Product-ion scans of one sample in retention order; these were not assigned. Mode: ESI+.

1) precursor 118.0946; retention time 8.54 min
VERY STRONG (>70%)	104.5205, 105.0392, 113.6806, 114.0449
MEDIUM (10-30%)	73.6341

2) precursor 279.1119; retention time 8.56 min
VERY STRONG (>70%)	149.0257, 219.0582
STRONG (30-70%)	121.0295, 148.9812, 149.0425, 153.9571, 167.0360, 176.9867, 202.9998, 238.0423
MEDIUM (10-30%)	121.0394, 130.9787, 162.9550, 177.0010, 177.9807, 179.0143, 196.0002, 196.1411, 197.0128, 201.0517, 207.0203, 237.9777

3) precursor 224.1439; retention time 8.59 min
VERY STRONG (>70%)	91.0543, 165.0567
STRONG (30-70%)	93.0702, 121.0647
MEDIUM (10-30%)	103.0548, 104.0587, 119.0502, 149.0260, 166.0588
WEAK (<10%)	77.0407, 93.0339, 93.0915, 102.0469, 105.0345, 122.0691, 124.0202, 130.0640, 137.0174, 163.0459, 181.0477, 196.1304, 204.0138

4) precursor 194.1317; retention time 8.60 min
VERY STRONG (>70%)	135.0441
STRONG (30-70%)	105.0680, 107.0499
MEDIUM (10-30%)	79.0517, 90.0418, 91.0513, 105.0769, 109.0269, 125.0024, 132.0830, 133.0627, 136.0513, 138.0641, 139.0317, 149.0112, 151.0193, 154.9671, 158.0716, 192.1546
WEAK (<10%)	134.9200, 145.9975, 154.0937

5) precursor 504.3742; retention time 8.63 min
VERY STRONG (>70%)	487.3052
STRONG (30-70%)	487.3412
MEDIUM (10-30%)	99.0796, 99.0872, 157.9984, 159.0914, 179.0757, 187.1300, 203.0202, 221.9493, 250.9362, 255.0237, 276.9978, 382.2492, 420.8093, 422.2205, 435.4935, 469.3000, 487.2381, 487.3565, 488.3226, 489.3151

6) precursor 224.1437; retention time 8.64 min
VERY STRONG (>70%)	165.0546
STRONG (30-70%)	91.0531, 93.0708, 121.0651
MEDIUM (10-30%)	93.0833, 94.0720, 166.0559
WEAK (<10%)	79.0536, 90.9461, 103.0561, 109.0717, 117.9772, 119.0454, 121.0867, 123.0266, 155.0281, 165.0782, 169.0313, 172.9909, 182.0398, 197.1199, 206.0919

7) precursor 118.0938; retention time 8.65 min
VERY STRONG (>70%)	108.8783

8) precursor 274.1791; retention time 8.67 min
VERY STRONG (>70%)	176.9830
STRONG (30-70%)	95.0686, 122.0641, 154.0709, 158.9880, 182.0481, 254.0167
MEDIUM (10-30%)	86.0986, 94.0704, 100.9719, 118.9736, 130.0640, 146.9665, 176.0060, 179.1372, 181.0415, 200.1512, 204.0160, 213.9180, 230.0055, 230.1077, 268.0270

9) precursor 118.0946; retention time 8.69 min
VERY STRONG (>70%)	113.9624
STRONG (30-70%)	90.9461, 114.0449

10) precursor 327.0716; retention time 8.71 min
VERY STRONG (>70%)	91.0547, 105.0314, 305.0565, 325.1184
STRONG (30-70%)	97.0015, 130.0954, 145.0686, 183.0222, 200.9967, 201.0163, 221.1108, 226.9212, 228.0364, 247.0875, 258.0148, 282.8423, 285.0995, 291.7053, 292.1499, 308.0171, 311.0524, 312.2523

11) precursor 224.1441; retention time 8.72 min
VERY STRONG (>70%)	91.0534, 165.0550
STRONG (30-70%)	93.0710, 121.0666
MEDIUM (10-30%)	103.0512, 103.0566, 119.0499, 165.0717, 165.0748, 165.0790, 166.0595
WEAK (<10%)	90.0432, 103.0670, 107.0491, 108.9582, 116.9651, 116.9816, 117.9639, 120.0530, 155.9711, 163.0370, 169.1030

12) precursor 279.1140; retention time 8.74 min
VERY STRONG (>70%)	149.0245, 219.0554
STRONG (30-70%)	171.0356, 176.9858
MEDIUM (10-30%)	105.0330, 121.0295, 148.9896, 153.0683, 153.9574, 170.0112, 173.0461, 173.0614, 177.9850, 179.0020, 183.0324, 194.9968, 196.0101, 201.0467, 220.0601, 236.0297, 238.0471, 279.1178

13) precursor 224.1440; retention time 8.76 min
VERY STRONG (>70%)	91.0534, 165.0532
STRONG (30-70%)	93.0698, 121.0663, 224.1409
MEDIUM (10-30%)	77.0367, 103.0546, 108.0270, 119.0475, 121.0783, 156.9822, 166.0608
WEAK (<10%)	94.0377, 115.0574, 119.0588, 124.1106, 135.0427, 135.9622, 144.9285, 155.9769, 163.0801, 204.9463

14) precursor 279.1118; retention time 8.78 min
VERY STRONG (>70%)	149.0214, 176.9858, 219.0569
STRONG (30-70%)	153.9578, 173.0573, 173.0603
MEDIUM (10-30%)	91.0498, 95.0031, 116.9750, 136.9534, 149.0416, 150.0298, 153.0484, 158.9731, 177.9815, 178.9968, 194.9990, 201.0487, 203.0039, 212.9639, 215.0214, 221.0555

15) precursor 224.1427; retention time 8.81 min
VERY STRONG (>70%)	165.0551
STRONG (30-70%)	91.0561, 93.0699
MEDIUM (10-30%)	103.0523, 121.0650
WEAK (<10%)	79.0544, 81.0348, 89.0351, 89.0452, 95.0530, 97.0075, 116.9849, 119.0505, 120.0547, 135.0427, 149.0243, 165.0054, 166.0473, 166.0583, 181.0415, 185.9727, 222.1569

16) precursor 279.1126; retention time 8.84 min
VERY STRONG (>70%)	149.0221
STRONG (30-70%)	176.9830, 219.0599
MEDIUM (10-30%)	121.0282, 136.9511, 148.9908, 154.9588, 159.9704, 172.0440, 173.0985, 177.9805, 178.9815, 178.9975, 183.0326, 195.0002, 201.0501, 202.9978, 205.0164, 236.0300, 262.0822
WEAK (<10%)	102.9691, 153.9379

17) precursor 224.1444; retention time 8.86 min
VERY STRONG (>70%)	91.0535, 165.0546
STRONG (30-70%)	93.0706, 121.0645
MEDIUM (10-30%)	91.0635, 93.0797, 94.0720, 119.0519, 166.0493, 166.0622, 180.9715
WEAK (<10%)	77.0434, 103.0561, 106.0473, 120.0933, 123.0419, 157.0819, 159.9730, 171.0154, 184.9658, 200.9598, 203.8280

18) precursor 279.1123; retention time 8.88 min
VERY STRONG (>70%)	149.0215
STRONG (30-70%)	176.9857, 219.0567
MEDIUM (10-30%)	118.9415, 121.1014, 150.0324, 153.9530, 171.0358, 173.0493, 177.0025, 177.9781, 178.9982, 194.9968, 202.9913, 203.0008, 216.1133, 220.0604, 255.0408
WEAK (<10%)	112.0721, 131.0855, 161.9852, 232.1837

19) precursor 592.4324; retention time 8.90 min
VERY STRONG (>70%)	575.3577, 575.3676
STRONG (30-70%)	576.3715, 576.3767
MEDIUM (10-30%)	99.0794, 143.1068, 575.4078
WEAK (<10%)	131.0680, 191.0210, 221.1427, 238.0117, 305.1839, 317.0188, 418.1098, 485.5332, 500.4576, 536.9695, 543.9804, 553.0438, 555.9059, 575.4276, 576.3517

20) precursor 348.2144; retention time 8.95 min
VERY STRONG (>70%)	202.1243
STRONG (30-70%)	106.0653, 118.0657, 146.0600, 174.1279, 203.1337, 219.1482
MEDIUM (10-30%)	93.0561, 115.0541, 129.0717, 130.0699, 132.0818, 146.0785, 156.0763, 184.0735, 184.1007, 187.0996, 191.1571, 202.1376, 224.8919, 284.9173, 313.0645

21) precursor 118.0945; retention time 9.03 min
VERY STRONG (>70%)	91.0542, 103.0608, 108.0493, 110.9841, 111.9554
STRONG (30-70%)	105.0408, 106.1403

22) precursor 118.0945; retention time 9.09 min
VERY STRONG (>70%)	72.9370, 88.0441, 105.0408, 115.0508
STRONG (30-70%)	102.0562, 113.9648

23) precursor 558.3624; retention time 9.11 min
VERY STRONG (>70%)	201.0930, 514.3342
STRONG (30-70%)	143.0269, 183.0796, 496.3238
MEDIUM (10-30%)	169.0653, 184.0915, 201.1094, 202.1002, 496.3005, 496.3609, 497.3248, 515.3345
WEAK (<10%)	118.0866, 168.0630, 182.0728, 182.0894, 183.0954, 201.1269, 498.3354, 514.3747, 516.3291

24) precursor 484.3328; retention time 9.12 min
VERY STRONG (>70%)	83.0871, 120.9840, 248.9076, 280.8044, 288.8988, 294.2233, 301.8927, 327.1634, 331.9628, 367.9509, 372.7351, 397.0130, 399.0196, 400.8687, 421.8713, 442.1347, 442.9301, 450.9008
STRONG (30-70%)	168.0595, 174.9920, 352.8456, 394.8321

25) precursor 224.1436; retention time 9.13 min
VERY STRONG (>70%)	165.0544
STRONG (30-70%)	91.0541, 93.0704
MEDIUM (10-30%)	91.0709, 122.0658, 166.0569, 166.0659
WEAK (<10%)	85.0239, 89.0365, 89.0842, 90.0447, 95.0484, 103.0608, 119.0521, 121.0663, 121.0851, 123.0776, 136.0425, 161.0047, 163.0370, 165.0808, 193.0064

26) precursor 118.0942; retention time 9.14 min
VERY STRONG (>70%)	96.0330, 112.0510
STRONG (30-70%)	108.9614

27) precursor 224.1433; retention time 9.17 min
VERY STRONG (>70%)	165.0562
STRONG (30-70%)	91.0545, 93.0704, 121.0641
MEDIUM (10-30%)	79.0538, 93.0874, 102.0477, 103.0550, 119.0468, 121.0741, 165.0694, 178.1235
WEAK (<10%)	81.0320, 94.0734, 94.0808, 118.0670, 151.0268, 159.0798, 171.0534, 173.0594, 177.9529, 214.9716

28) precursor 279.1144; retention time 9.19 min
VERY STRONG (>70%)	149.0225, 176.9853, 219.0578
STRONG (30-70%)	143.0240, 150.0238, 153.9564, 279.1173
MEDIUM (10-30%)	135.9426, 136.9504, 154.0753, 158.9746, 163.9875, 171.0316, 177.9806, 178.9981, 183.0326, 183.0442, 194.9900, 202.0963, 220.0662, 224.1601, 246.0937

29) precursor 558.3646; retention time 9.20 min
VERY STRONG (>70%)	201.0891, 496.3242, 515.3311
STRONG (30-70%)	85.0761, 136.0586, 143.0301, 168.0653, 196.1368, 289.9938, 313.9507, 341.3919, 495.8315, 496.3962, 496.8375, 501.7941, 514.3277, 514.3772, 540.3179
MEDIUM (10-30%)	203.1052, 334.1754, 346.9012, 460.7580

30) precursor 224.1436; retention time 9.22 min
VERY STRONG (>70%)	165.0553
STRONG (30-70%)	91.0544, 93.0691
MEDIUM (10-30%)	79.0537, 94.0748, 103.0535, 121.0655, 166.0571
WEAK (<10%)	77.0394, 90.9023, 90.9490, 99.0034, 103.0654, 116.0579, 119.0504, 119.0588, 121.0745, 122.0674, 163.0331, 182.9704, 192.0485, 194.0414
